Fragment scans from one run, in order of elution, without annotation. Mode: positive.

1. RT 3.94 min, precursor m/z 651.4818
mz = np.array([335.257, 336.260, 337.235, 338.238])
intensity = np.array([92, 25, 100, 19])

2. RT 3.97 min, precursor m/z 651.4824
mz = np.array([335.256, 336.259, 337.236, 338.239])
intensity = np.array([100, 28, 48, 9])

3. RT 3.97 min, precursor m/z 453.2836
mz = np.array([155.067, 172.991, 189.003, 190.998, 269.137, 296.295, 314.142, 321.204, 322.213, 325.213, 377.228, 451.237, 451.302, 451.333, 453.284])
intensity = np.array([7, 6, 6, 7, 47, 15, 6, 29, 9, 6, 5, 6, 5, 7, 100])

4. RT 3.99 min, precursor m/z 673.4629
mz = np.array([159.041, 245.149, 246.153, 359.218, 360.221, 364.284, 365.284])
intensity = np.array([6, 100, 15, 88, 22, 24, 5])

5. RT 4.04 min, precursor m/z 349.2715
mz = np.array([200.202, 270.279, 271.284, 349.273])
intensity = np.array([16, 100, 24, 5])

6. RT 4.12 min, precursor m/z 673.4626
mz = np.array([159.039, 245.149, 246.149, 349.276, 355.264, 356.265, 359.217, 360.221, 362.269, 364.284])
intensity = np.array([8, 100, 12, 5, 6, 9, 84, 20, 4, 9])

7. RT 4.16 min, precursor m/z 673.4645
mz = np.array([159.041, 245.149, 246.153, 359.218, 360.220, 364.281])
intensity = np.array([9, 100, 16, 95, 17, 12])

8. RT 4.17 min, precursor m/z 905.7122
mz = np.array([183.175, 201.185, 265.253, 297.279, 355.263, 356.267, 373.275, 374.277])
intensity = np.array([7, 4, 6, 13, 100, 25, 46, 11])

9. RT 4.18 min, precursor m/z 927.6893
mz = np.array([337.236, 413.267, 414.271, 613.444, 614.447, 615.451])
intensity = np.array([22, 34, 9, 100, 40, 11])

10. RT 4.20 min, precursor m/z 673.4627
mz = np.array([159.038, 245.149, 246.152, 359.217, 360.220, 364.282])
intensity = np.array([7, 100, 14, 86, 18, 5])

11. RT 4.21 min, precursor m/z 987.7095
mz = np.array([245.149, 359.217, 360.221])
intensity = np.array([20, 100, 20])

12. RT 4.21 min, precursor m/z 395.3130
mz = np.array([163.151, 209.081, 245.150, 257.140, 265.252, 275.153, 293.172, 393.263, 395.314])
intensity = np.array([15, 26, 37, 24, 15, 50, 15, 23, 100])

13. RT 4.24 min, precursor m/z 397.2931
mz = np.array([149.131, 163.148, 183.176, 210.083, 245.144, 267.121, 275.153, 338.239, 395.241, 395.282, 397.294])
intensity = np.array([3, 3, 4, 3, 7, 3, 4, 4, 4, 13, 100])

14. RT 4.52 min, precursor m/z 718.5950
mz = np.array([363.289, 364.290, 378.299, 379.300])
intensity = np.array([39, 9, 100, 28])

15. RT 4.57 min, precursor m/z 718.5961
mz = np.array([363.288, 364.290, 378.298, 379.301])
intensity = np.array([40, 8, 100, 21])

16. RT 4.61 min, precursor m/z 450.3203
mz = np.array([221.115, 237.150, 250.141, 251.144, 251.170, 279.190, 337.234, 448.338, 450.319])
intensity = np.array([6, 6, 57, 12, 5, 6, 15, 12, 100])

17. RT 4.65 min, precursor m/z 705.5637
mz = np.array([363.287, 364.291, 365.267, 366.271])
intensity = np.array([100, 24, 35, 6])

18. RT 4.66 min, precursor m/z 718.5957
mz = np.array([363.287, 378.298, 379.302])
intensity = np.array([14, 100, 21])

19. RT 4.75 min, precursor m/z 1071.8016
mz = np.array([245.149, 387.249, 388.252])
intensity = np.array([19, 100, 20])

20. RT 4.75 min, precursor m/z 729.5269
mz = np.array([187.069, 245.149, 246.153, 387.248, 388.252, 392.313])
intensity = np.array([7, 100, 11, 94, 17, 22])

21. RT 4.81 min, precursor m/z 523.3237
mz = np.array([159.065, 179.106, 181.084, 265.257, 277.191, 365.265, 366.269, 381.303, 401.278, 403.279, 463.304, 464.305, 521.312, 523.325])
intensity = np.array([4, 3, 4, 3, 3, 14, 3, 12, 3, 9, 69, 26, 7, 100])

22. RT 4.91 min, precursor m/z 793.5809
mz = np.array([337.235, 377.305, 392.317, 423.306, 437.318, 451.304, 452.306])
intensity = np.array([6, 8, 11, 9, 7, 100, 28])

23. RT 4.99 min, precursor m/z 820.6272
mz = np.array([337.236, 392.314, 451.303, 452.306, 453.310])
intensity = np.array([6, 11, 100, 28, 5])

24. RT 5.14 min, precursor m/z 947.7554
mz = np.array([355.264, 356.267, 373.274])
intensity = np.array([100, 25, 14])

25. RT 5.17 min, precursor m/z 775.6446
mz = np.array([157.122, 158.127, 183.175, 201.185, 219.198, 357.301, 359.297, 419.314, 423.308, 424.312])
intensity = np.array([47, 6, 29, 18, 4, 5, 6, 4, 100, 11])

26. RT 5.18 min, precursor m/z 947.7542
mz = np.array([355.263, 356.267, 373.274])
intensity = np.array([100, 26, 13])

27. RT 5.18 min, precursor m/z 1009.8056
mz = np.array([355.263, 356.267, 373.274, 374.278, 613.442])
intensity = np.array([100, 26, 18, 6, 5])

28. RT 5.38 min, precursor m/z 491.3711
mz = np.array([153.127, 163.152, 181.085, 211.122, 237.142, 251.125, 281.137, 291.195, 323.257, 324.260, 443.353, 488.366, 489.361, 489.395, 491.372])
intensity = np.array([3, 2, 1, 1, 2, 1, 1, 2, 12, 3, 1, 3, 3, 2, 100])

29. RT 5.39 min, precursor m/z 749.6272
mz = np.array([379.319, 380.321, 393.298, 394.302])
intensity = np.array([100, 24, 18, 4])

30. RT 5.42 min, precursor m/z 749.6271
mz = np.array([377.318, 378.321, 379.318, 380.323, 381.329, 393.298, 394.302, 395.331, 746.635])
intensity = np.array([24, 9, 100, 22, 6, 27, 9, 6, 6])

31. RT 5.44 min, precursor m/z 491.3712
mz = np.array([209.077, 292.190, 321.238, 377.261, 488.365, 489.348, 491.372])
intensity = np.array([4, 3, 6, 3, 3, 9, 100])

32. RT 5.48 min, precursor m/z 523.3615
mz = np.array([155.070, 181.159, 197.115, 251.119, 266.248, 269.136, 270.140, 307.185, 321.243, 322.244, 325.199, 326.204, 343.298, 349.236, 350.241, 353.230, 354.235, 363.251, 364.254, 367.246, 391.284, 392.286, 520.379, 520.411, 521.350, 521.385, 521.415, 523.360])
intensity = np.array([1, 2, 4, 2, 2, 26, 2, 2, 2, 1, 10, 2, 8, 21, 7, 16, 2, 3, 2, 1, 17, 4, 1, 3, 2, 3, 3, 100])

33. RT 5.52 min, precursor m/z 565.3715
mz = np.array([155.069, 251.125, 252.129, 269.136, 337.236, 338.238, 365.193, 366.197, 451.303, 452.308, 563.393, 565.372])
intensity = np.array([3, 47, 6, 8, 26, 5, 33, 7, 57, 13, 5, 100])

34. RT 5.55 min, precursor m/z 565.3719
mz = np.array([251.125, 252.127, 269.136, 270.140, 337.236, 338.237, 365.194, 366.197, 451.303, 452.306, 453.311, 563.394, 565.371])
intensity = np.array([37, 5, 11, 2, 17, 3, 24, 9, 46, 9, 2, 11, 100])

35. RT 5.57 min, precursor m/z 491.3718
mz = np.array([154.123, 172.131, 193.085, 195.102, 209.079, 237.148, 253.142, 293.133, 321.241, 322.235, 377.269, 415.360, 488.360, 489.356, 491.370])
intensity = np.array([1, 1, 2, 2, 2, 6, 3, 1, 12, 2, 3, 1, 4, 4, 100])

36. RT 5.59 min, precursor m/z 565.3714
mz = np.array([251.126, 252.129, 269.137, 337.235, 338.239, 365.194, 366.197, 451.304, 452.307, 563.389, 565.371])
intensity = np.array([39, 4, 7, 19, 4, 27, 5, 48, 12, 5, 100])

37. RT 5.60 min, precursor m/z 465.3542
mz = np.array([171.139, 237.145, 245.151, 246.150, 265.141, 265.256, 266.143, 267.157, 337.234, 338.243, 411.252, 423.305, 462.353, 463.339, 465.353])
intensity = np.array([2, 8, 5, 2, 41, 2, 8, 10, 27, 3, 2, 3, 2, 26, 100])

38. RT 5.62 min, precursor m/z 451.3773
mz = np.array([163.093, 191.112, 240.233, 241.235, 253.264, 254.250, 255.197, 271.276, 449.335])
intensity = np.array([9, 9, 100, 20, 13, 31, 17, 31, 20])

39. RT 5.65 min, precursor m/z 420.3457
mz = np.array([157.119, 198.185, 220.168, 322.322, 339.347, 379.284, 380.285, 420.346])
intensity = np.array([2, 11, 9, 2, 3, 19, 3, 100])

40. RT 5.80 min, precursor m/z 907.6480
mz = np.array([355.264, 356.267, 465.319, 466.323, 467.324])
intensity = np.array([26, 5, 100, 27, 4])

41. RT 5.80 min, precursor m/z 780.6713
mz = np.array([165.165, 180.101, 183.174, 184.179, 201.186, 211.134, 243.159, 244.163, 297.243, 298.246, 315.255, 337.163, 338.343, 341.155, 443.338, 465.319, 466.322])
intensity = np.array([4, 4, 100, 14, 14, 21, 31, 4, 31, 8, 6, 4, 14, 6, 7, 22, 6])

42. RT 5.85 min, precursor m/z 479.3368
mz = np.array([153.127, 155.067, 161.130, 183.099, 185.153, 193.085, 207.138, 251.165, 268.264, 277.181, 278.186, 307.190, 309.204, 310.206, 349.237, 350.239, 351.175, 437.325, 438.328, 477.277, 477.358, 479.343])
intensity = np.array([13, 3, 2, 2, 4, 2, 2, 2, 2, 5, 2, 2, 14, 3, 20, 9, 2, 16, 7, 2, 17, 100])

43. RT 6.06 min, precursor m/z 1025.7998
mz = np.array([209.077, 271.123, 355.258, 357.276, 369.283, 427.294, 428.286, 449.364, 462.399, 463.391, 465.351, 493.390, 537.413, 538.422, 551.387, 552.398, 565.417, 579.429, 580.423, 597.450, 598.464, 627.394, 627.460, 628.461, 629.468, 669.512])
intensity = np.array([7, 5, 6, 5, 5, 8, 5, 11, 29, 13, 5, 5, 9, 5, 10, 7, 5, 13, 9, 11, 7, 5, 100, 44, 13, 6])

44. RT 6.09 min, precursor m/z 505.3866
mz = np.array([146.060, 158.061, 193.079, 209.077, 237.144, 305.214, 305.264, 307.187, 309.204, 323.254, 344.989, 407.316, 415.323, 462.391, 465.321, 502.386, 503.243, 503.373, 505.387])
intensity = np.array([1, 1, 1, 1, 1, 1, 1, 1, 1, 1, 1, 1, 1, 1, 2, 1, 1, 3, 100])

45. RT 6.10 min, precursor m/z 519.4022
mz = np.array([193.082, 195.102, 295.158, 299.061, 321.206, 321.241, 322.197, 322.242, 365.267, 405.302, 406.307, 445.217, 516.403, 517.249, 517.371, 517.474, 519.402])
intensity = np.array([1, 1, 1, 1, 1, 7, 1, 1, 1, 1, 1, 1, 1, 1, 7, 1, 100])

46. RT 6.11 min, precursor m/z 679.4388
mz = np.array([163.151, 193.081, 195.176, 209.077, 227.198, 251.128, 252.124, 253.145, 255.117, 337.249, 355.260, 356.270, 365.193, 366.198, 379.208, 380.222, 397.311, 398.310, 451.303, 452.299, 479.263, 482.359, 565.371, 566.380, 677.474, 679.440])
intensity = np.array([5, 8, 6, 6, 6, 15, 4, 5, 5, 4, 11, 5, 40, 7, 6, 5, 11, 8, 31, 9, 15, 10, 22, 8, 22, 100])

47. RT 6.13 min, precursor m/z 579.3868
mz = np.array([251.125, 265.141, 266.146, 337.235, 338.239, 379.210, 380.213, 451.303, 452.306, 579.387])
intensity = np.array([10, 45, 6, 11, 2, 36, 7, 24, 6, 100])

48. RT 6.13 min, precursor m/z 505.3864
mz = np.array([146.060, 158.061, 323.257, 503.399, 505.387])
intensity = np.array([1, 2, 1, 1, 100])

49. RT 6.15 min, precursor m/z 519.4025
mz = np.array([181.080, 197.082, 197.111, 223.094, 225.109, 321.202, 337.232, 365.266, 379.284, 380.287, 387.202, 477.353, 516.450, 517.375, 517.453, 519.401])
intensity = np.array([5, 5, 5, 4, 5, 30, 11, 14, 17, 4, 5, 5, 5, 43, 6, 100])

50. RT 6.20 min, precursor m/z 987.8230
mz = np.array([177.164, 183.174, 195.174, 196.178, 201.184, 213.185, 214.189, 275.201, 339.269, 357.279, 358.282, 413.365])
intensity = np.array([22, 18, 63, 8, 9, 37, 5, 5, 4, 100, 26, 4])

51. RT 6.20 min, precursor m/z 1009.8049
mz = np.array([397.270, 435.344, 436.349, 597.449, 598.452, 599.456])
intensity = np.array([8, 33, 10, 100, 37, 8])

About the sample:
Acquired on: maXis
Study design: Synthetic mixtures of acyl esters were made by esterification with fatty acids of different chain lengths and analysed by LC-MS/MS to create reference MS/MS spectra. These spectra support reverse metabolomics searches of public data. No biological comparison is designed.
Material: synthetic acyl ester mixture with fatty acid C12:0
Run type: standard
Method: LC-MS/MS, maXis Q-ToF, positive mode
Study: Synthetic mixtures of acyl esters
Accession: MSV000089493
